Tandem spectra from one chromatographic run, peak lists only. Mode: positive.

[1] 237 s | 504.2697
Large: 504.2705
Medium: 95.0856 295.2271 121.1013 277.2162 105.0702 162.1126 135.1174 97.0650 59.0573 100.8969 89.0820 357.7907 56.0299 53.0606 56.9456

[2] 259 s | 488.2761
Large: 488.2742
Medium: 95.0855 81.0701 162.1127 444.2791 97.0650 107.0858 447.5465 329.1511 71.0494 93.0701 339.0278 350.1985 279.2313 123.1170 74.9449 273.1602 75.9232 75.9570 264.8347 277.2152 67.0545
Small: 93.0629 71.9095

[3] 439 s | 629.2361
Large: 331.1031 343.1031
Medium: 332.1067 344.1066
Small: 91.0575

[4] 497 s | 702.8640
Large: 226.9517 158.9643 90.9767
Medium: 362.9257
Small: 563.6317 275.7612 181.7930 295.6984 270.8897 164.8595 377.0399 60.9689

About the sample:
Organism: Homo sapiens
Mass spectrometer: Q Exactive
Preparation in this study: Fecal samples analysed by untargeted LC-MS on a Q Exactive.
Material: feces
Clinical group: inflammatory bowel disease
Title: IBD Stool Samples Metabolomics
